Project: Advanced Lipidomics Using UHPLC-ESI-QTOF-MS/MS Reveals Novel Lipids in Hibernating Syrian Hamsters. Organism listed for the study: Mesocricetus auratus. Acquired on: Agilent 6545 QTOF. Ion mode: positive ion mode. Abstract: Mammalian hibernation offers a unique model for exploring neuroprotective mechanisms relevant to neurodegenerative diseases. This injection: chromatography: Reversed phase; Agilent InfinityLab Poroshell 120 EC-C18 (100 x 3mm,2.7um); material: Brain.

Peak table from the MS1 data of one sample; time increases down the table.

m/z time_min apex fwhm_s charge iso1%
190.126 15.16 4.1e2 4 - -
326.378 15.17 1.6e3 418 - -
945.859 15.18 1.4e3 10 - -
435.265 15.18 5.0e2 16 - -
921.852 15.19 5.2e2 11 - -
641.590 15.19 5.0e2 109 - -
100.112 15.19 5.8e2 7 - -
140.143 15.19 4.1e2 7 - -
198.185 15.20 1.5e3 217 - -
327.002 15.20 6.5e2 9 - -
401.348 15.20 4.1e2 4 - -
429.377 15.20 3.8e2 7 - -
878.816 15.21 5.9e2 10 - -
405.368 15.21 4.9e2 28 - -
946.862 15.21 1.1e3 9 1 41
159.000 15.21 4.9e2 7 - -
104.107 15.21 4.0e2 8 - -
904.832 15.22 4.6e2 10 1 87
234.185 15.22 4.2e2 12 - -
605.455 15.22 4.1e2 25 - -
242.006 15.23 4.8e2 7 - -
853.804 15.23 1.2e3 8 - -
896.837 15.23 4.1e2 4 - -
443.348 15.23 3.8e2 4 - -
873.730 15.24 1.3e3 7 - -
129.109 15.24 3.7e2 2 - -
857.756 15.24 9.3e2 8 1 72
578.987 15.26 5.8e2 171 - -
854.808 15.26 5.0e2 7 - -
895.835 15.26 1.2e3 8 - -
874.734 15.27 7.5e2 7 - -
562.992 15.27 7.8e2 269 - -
178.134 15.27 4.0e2 8 - -
226.989 15.28 3.7e2 3 - -
242.283 15.29 4.3e2 2 - -
388.317 15.30 5.4e2 61 - -
421.361 15.30 4.1e2 15 - -
107.967 15.31 5.4e2 2 - -
131.162 15.31 3.8e2 2 - -
185.168 15.31 4.2e2 13 - -
172.115 15.32 5.5e2 16 - -
150.112 15.32 4.9e2 10 - -
395.357 15.33 4.2e2 8 - -
325.228 15.33 4.1e2 5 - -
377.330 15.34 6.5e2 40 - -
327.381 15.34 5.2e2 9 - -
564.358 15.34 4.8e2 50 - -
198.993 15.34 4.5e2 19 - -
294.206 15.34 4.2e2 9 - -
401.348 15.36 5.6e2 26 - -
126.111 15.37 1.2e3 170 - -
392.287 15.37 4.7e2 30 - -
196.180 15.37 4.2e2 11 - -
213.045 15.38 7.4e2 20 - -
419.315 15.38 3.9e2 7 - -
479.405 15.39 3.8e2 16 - -
327.201 15.39 5.8e2 54 - -
399.023 15.40 4.9e2 5 - -
392.990 15.40 4.3e2 3 - -
465.387 15.41 3.9e2 3 - -
590.464 15.41 3.8e2 54 - -
143.125 15.41 4.9e2 14 - -
131.162 15.41 4.8e2 18 - -
588.985 15.42 4.2e2 7 - -
216.959 15.43 4.5e2 41 - -
230.248 15.43 4.1e2 17 - -
585.477 15.43 3.8e2 6 - -
452.994 15.43 4.0e2 6 - -
234.185 15.43 3.7e2 4 - -
497.425 15.44 5.9e2 111 - -
239.023 15.44 3.8e2 14 - -
784.980 15.45 3.7e2 4 - -
395.356 15.45 4.0e2 5 - -
227.000 15.46 4.8e2 4 - -
323.006 15.47 7.6e2 30 - -
400.343 15.47 4.5e2 2 - -
238.093 15.48 4.0e2 4 - -
665.459 15.48 4.6e2 18 - -
350.326 15.49 3.9e2 12 - -
243.978 15.49 3.9e2 3 - -
431.392 15.50 6.3e2 17 - -
463.317 15.51 5.3e2 43 - -
114.110 15.51 7.7e2 4 - -
607.018 15.51 4.1e2 2 - -
107.967 15.51 3.8e2 6 - -
157.140 15.54 6.9e2 15 - -
242.284 15.54 4.4e2 5 - -
356.333 15.54 3.8e2 5 - -
377.331 15.55 5.3e2 11 - -
399.022 15.55 3.8e2 3 - -
436.999 15.55 6.3e2 14 - -
325.227 15.55 3.7e2 6 - -
513.420 15.56 6.8e2 15 - -
234.185 15.56 4.6e2 6 - -
784.981 15.56 4.4e2 21 - -
400.344 15.56 4.1e2 14 - -
449.395 15.56 4.3e2 26 - -
118.123 15.57 4.0e2 32 - -
159.000 15.58 6.2e2 108 - -
428.375 15.58 4.7e2 9 - -
660.990 15.58 4.5e2 25 - -
150.113 15.58 4.1e2 8 - -
866.813 15.59 5.0e2 16 1 56
421.361 15.59 4.5e2 17 - -
601.474 15.59 4.2e2 21 - -
908.848 15.60 6.3e2 18 - -
312.363 15.60 4.8e2 8 - -
100.112 15.61 5.4e2 28 - -
172.115 15.61 5.3e2 6 - -
169.965 15.61 4.6e2 4 - -
267.016 15.61 4.5e2 16 - -
285.030 15.61 3.8e2 10 - -
623.617 15.62 4.1e2 6 - -
557.446 15.62 5.8e2 192 - -
128.126 15.62 5.3e2 15 - -
907.843 15.65 1.0e3 19 - -
572.990 15.65 4.6e2 38 - -
196.181 15.65 4.2e2 11 - -
151.096 15.65 5.0e2 9 - -
452.993 15.65 4.7e2 18 - -
696.650 15.65 4.2e2 14 - -
285.334 15.66 3.8e2 8 - -
768.985 15.66 4.6e2 75 - -
202.216 15.66 4.3e2 13 - -
445.381 15.67 4.6e2 73 - -
238.092 15.67 3.8e2 8 - -
226.988 15.68 5.1e2 2 - -
395.357 15.69 4.1e2 6 - -
480.989 15.69 5.4e2 28 - -
752.990 15.69 3.8e2 6 - -
392.288 15.70 4.3e2 6 - -
140.143 15.70 3.9e2 4 - -
242.006 15.72 4.3e2 4 - -
377.329 15.73 5.0e2 13 - -
399.358 15.73 4.1e2 5 - -
312.363 15.73 3.9e2 6 - -
589.530 15.73 3.8e2 5 - -
107.967 15.74 4.2e2 4 - -
356.332 15.74 4.2e2 2 - -
311.006 15.74 4.1e2 40 - -
377.015 15.74 3.8e2 12 - -
533.442 15.74 3.9e2 2 - -
391.351 15.75 8.3e2 27 - -
151.096 15.76 5.6e2 5 - -
239.022 15.76 4.7e2 17 - -
199.188 15.76 3.7e2 4 - -
244.955 15.77 4.4e2 9 - -
456.285 15.78 4.9e2 44 - -
294.206 15.78 4.0e2 9 - -
131.163 15.79 5.5e2 11 - -
327.002 15.80 4.5e2 23 - -
172.115 15.80 4.1e2 4 - -
493.025 15.80 3.8e2 5 - -
572.991 15.80 4.9e2 7 - -
758.651 15.81 6.2e2 90 - -
104.107 15.81 4.3e2 32 - -
398.232 15.81 4.2e2 9 - -
226.988 15.82 4.6e2 3 - -
607.018 15.82 4.3e2 8 - -
686.982 15.82 4.1e2 9 - -
364.342 15.82 3.8e2 3 - -
505.386 15.83 1.6e3 419 - -
881.564 15.83 4.8e2 40 - -
665.460 15.83 4.8e2 14 - -
644.995 15.84 5.2e2 52 - -
503.007 15.84 4.2e2 4 - -
128.126 15.84 5.7e2 9 - -
405.368 15.85 4.6e2 19 - -
178.134 15.85 4.0e2 8 - -
157.140 15.86 5.3e2 21 - -
449.395 15.86 4.1e2 11 - -
429.375 15.86 3.9e2 13 - -
227.002 15.86 4.3e2 4 - -
143.125 15.87 5.1e2 27 - -
169.967 15.87 4.1e2 7 - -
400.344 15.87 3.9e2 10 - -
185.166 15.87 3.7e2 3 - -
243.977 15.88 4.0e2 3 - -
241.040 15.88 1.2e3 127 - -
423.336 15.88 4.4e2 31 - -
152.106 15.88 3.9e2 3 - -
452.993 15.89 5.1e2 10 - -
591.024 15.89 4.7e2 59 - -
230.248 15.89 3.9e2 11 - -
421.004 15.90 7.8e2 25 - -
112.095 15.91 8.3e2 20 - -
165.965 15.91 4.3e2 3 - -
537.394 15.91 3.9e2 18 - -
300.202 15.92 7.9e2 17 - -
401.347 15.92 4.3e2 22 - -
167.154 15.93 8.5e2 5 - -
242.006 15.93 4.6e2 4 - -
107.967 15.93 4.3e2 3 - -
399.356 15.93 3.8e2 7 - -
226.988 15.93 5.0e2 6 - -
350.326 15.93 4.9e2 13 - -
172.115 15.93 4.3e2 13 - -
128.126 15.94 4.7e2 5 - -
764.573 15.94 4.6e2 39 - -
447.346 15.95 4.4e2 8 - -
654.994 15.95 4.1e2 7 - -
271.973 15.95 4.0e2 5 - -
185.166 15.95 3.7e2 4 - -
906.848 15.96 5.2e2 9 - -
660.990 15.96 3.8e2 6 - -
169.170 15.97 6.5e2 16 - -
377.330 15.98 6.1e2 20 - -
327.381 15.98 4.2e2 24 - -
947.875 15.99 1.1e3 9 1 67
164.921 15.99 4.3e2 3 - -
216.959 15.99 5.9e2 19 - -
608.385 15.99 3.8e2 7 - -
398.233 16.01 4.8e2 6 - -
392.288 16.01 4.1e2 14 - -
169.134 16.01 3.8e2 3 - -
234.185 16.02 5.2e2 23 - -
949.885 16.02 4.0e2 11 - -
372.321 16.02 3.9e2 9 - -
601.472 16.02 3.8e2 20 - -
885.787 16.02 1.1e3 7 1 57
395.356 16.02 4.5e2 4 - -
131.162 16.03 4.7e2 13 - -
178.133 16.03 4.3e2 9 - -
629.001 16.03 3.8e2 7 - -
901.761 16.04 1.1e3 8 1 77
465.362 16.04 7.5e2 194 - -
585.477 16.04 4.2e2 24 - -
435.266 16.04 5.1e2 28 - -
405.368 16.04 4.9e2 30 - -
393.008 16.04 4.3e2 3 - -
452.993 16.05 3.9e2 10 - -
453.398 16.05 5.1e2 57 - -
242.006 16.07 6.4e2 4 - -
285.335 16.07 4.2e2 6 - -
196.181 16.08 4.9e2 19 - -
784.980 16.08 4.4e2 13 - -
227.000 16.08 4.0e2 3 - -
654.993 16.08 3.9e2 3 - -
363.310 16.08 3.7e2 9 - -
186.995 16.09 1.2e3 21 - -
660.990 16.09 4.7e2 17 - -
672.526 16.09 4.3e2 11 - -
238.093 16.09 3.7e2 8 - -
608.386 16.10 4.1e2 8 - -
588.985 16.10 4.0e2 12 - -
150.113 16.10 5.6e2 31 - -
601.474 16.10 4.9e2 19 - -
298.346 16.10 4.7e2 5 - -
128.125 16.10 4.4e2 4 - -
522.597 16.10 3.9e2 16 - -
429.377 16.11 4.0e2 12 - -
198.993 16.12 6.0e2 100 - -
327.002 16.13 5.2e2 17 - -
107.967 16.13 4.0e2 11 - -
421.361 16.15 4.8e2 39 - -
669.621 16.16 5.4e2 79 - -
131.162 16.16 4.8e2 34 - -
686.982 16.16 4.6e2 6 - -
157.140 16.16 4.6e2 7 - -
595.587 16.16 3.8e2 6 - -
285.334 16.17 4.5e2 9 - -
392.287 16.17 4.1e2 7 - -
267.017 16.17 4.8e2 9 - -
118.123 16.18 4.9e2 36 - -
400.344 16.18 4.2e2 4 - -
140.143 16.18 4.2e2 10 - -
104.107 16.19 5.5e2 6 - -
463.316 16.19 5.2e2 120 - -
389.396 16.19 3.9e2 5 - -
112.112 16.19 1.5e3 147 - -
366.995 16.19 3.9e2 7 - -
300.988 16.21 4.1e2 6 - -
429.376 16.21 3.9e2 17 - -
449.395 16.21 3.7e2 37 - -
244.955 16.21 5.1e2 36 - -
360.362 16.22 7.7e2 27 - -
239.022 16.22 4.1e2 14 - -
419.315 16.22 3.9e2 8 - -
166.159 16.23 5.1e2 4 - -
452.994 16.23 4.3e2 10 - -
377.015 16.23 4.0e2 9 - -
447.345 16.23 3.9e2 3 - -
665.459 16.24 4.8e2 26 - -
395.305 16.25 6.1e2 43 - -
285.029 16.25 5.5e2 51 - -
267.017 16.26 4.2e2 9 - -
589.530 16.26 4.1e2 3 - -
423.337 16.26 4.9e2 9 - -
143.126 16.26 4.5e2 9 - -
226.987 16.26 4.0e2 4 - -
629.000 16.27 3.8e2 6 - -
784.979 16.27 4.0e2 10 - -
395.356 16.28 5.2e2 10 - -
110.084 16.28 4.0e2 4 - -
101.107 16.28 9.8e2 5 - -
350.327 16.28 4.4e2 29 - -
169.966 16.28 3.9e2 3 - -
216.959 16.30 4.8e2 25 - -
936.878 16.30 4.8e2 19 - -
419.315 16.31 4.3e2 4 - -
313.024 16.31 3.8e2 3 - -
401.348 16.31 5.6e2 7 - -
242.006 16.31 5.0e2 7 - -
425.367 16.32 5.6e2 129 - -
142.141 16.32 4.2e2 3 - -
935.875 16.33 6.9e2 22 - -
607.018 16.33 4.2e2 7 - -
615.486 16.33 4.0e2 47 - -
150.113 16.33 3.9e2 8 - -
477.369 16.33 3.8e2 3 - -
377.330 16.34 5.9e2 28 - -
227.001 16.34 4.3e2 4 - -
102.092 16.34 3.8e2 4 - -
388.317 16.34 4.2e2 8 - -
234.185 16.35 5.4e2 14 - -
213.045 16.36 6.6e2 25 - -
104.107 16.36 4.1e2 7 - -
400.344 16.36 3.9e2 4 - -
100.112 16.36 6.4e2 45 - -
541.451 16.37 4.7e2 28 - -
696.650 16.37 3.8e2 13 - -
143.125 16.38 4.2e2 3 - -
312.362 16.39 4.3e2 26 - -
589.530 16.39 4.1e2 5 - -
585.477 16.39 4.5e2 4 - -
399.023 16.39 4.2e2 16 - -
961.889 16.39 3.8e2 5 - -
570.458 16.40 1.5e3 419 - -
327.001 16.40 4.7e2 27 - -
453.398 16.40 4.5e2 24 - -
363.310 16.41 4.4e2 7 - -
623.617 16.41 4.2e2 8 - -
131.006 16.41 8.4e2 15 - -
392.991 16.42 4.5e2 3 - -
285.334 16.42 4.3e2 5 - -
190.125 16.42 3.7e2 3 - -
196.181 16.43 4.0e2 16 - -
421.362 16.43 3.7e2 4 - -
107.967 16.44 4.7e2 3 - -
157.140 16.44 4.8e2 4 - -
272.259 16.44 3.8e2 6 - -
377.013 16.45 3.8e2 7 - -
234.185 16.45 4.6e2 12 - -
654.992 16.45 4.4e2 15 - -
522.598 16.45 4.0e2 2 - -
588.984 16.46 4.7e2 3 - -
423.337 16.46 4.3e2 12 - -
239.022 16.46 3.8e2 12 - -
164.921 16.47 4.5e2 15 - -
267.017 16.47 4.1e2 6 - -
564.358 16.47 5.3e2 98 - -
172.115 16.47 4.1e2 27 - -
784.980 16.49 4.5e2 14 - -
104.107 16.49 4.8e2 9 - -
311.007 16.52 4.2e2 9 - -
128.126 16.52 5.6e2 10 - -
644.995 16.53 5.4e2 16 - -
178.134 16.54 4.5e2 15 - -
421.363 16.54 4.4e2 6 - -
196.181 16.54 4.3e2 5 - -
392.288 16.55 4.2e2 3 - -
452.993 16.55 4.0e2 17 - -
686.982 16.55 4.0e2 10 - -
537.394 16.56 5.2e2 120 - -
150.112 16.56 4.6e2 5 - -
169.170 16.57 5.7e2 50 - -
294.206 16.57 5.1e2 34 - -
588.985 16.57 3.7e2 28 - -
242.284 16.57 3.7e2 3 - -
140.143 16.58 4.7e2 13 - -
285.335 16.58 4.3e2 11 - -
881.564 16.58 3.8e2 14 - -
243.978 16.59 4.5e2 6 - -
665.459 16.60 5.0e2 15 - -
143.125 16.60 4.2e2 27 - -
601.473 16.60 3.8e2 11 - -
388.254 16.62 1.3e3 386 - -
435.266 16.62 4.8e2 9 - -
401.348 16.62 4.2e2 6 - -
648.460 16.62 3.8e2 5 - -
686.983 16.63 4.1e2 12 - -
196.181 16.64 4.6e2 28 - -
230.248 16.64 4.4e2 10 - -
150.113 16.64 4.5e2 4 - -
392.989 16.64 4.0e2 7 - -
732.547 16.64 3.9e2 6 - -
423.338 16.64 3.8e2 1 - -
445.381 16.65 5.1e2 32 - -
924.012 16.65 4.0e2 4 - -
216.959 16.65 3.9e2 5 - -
311.007 16.65 3.9e2 9 - -
128.126 16.66 6.4e2 6 - -
572.991 16.66 5.1e2 73 - -
157.140 16.66 4.9e2 13 - -
688.520 16.67 4.9e2 93 - -
457.321 16.67 4.9e2 63 - -
350.326 16.67 4.4e2 7 - -
449.395 16.67 4.3e2 2 - -
338.255 16.68 3.8e2 4 - -
392.288 16.69 4.5e2 22 - -
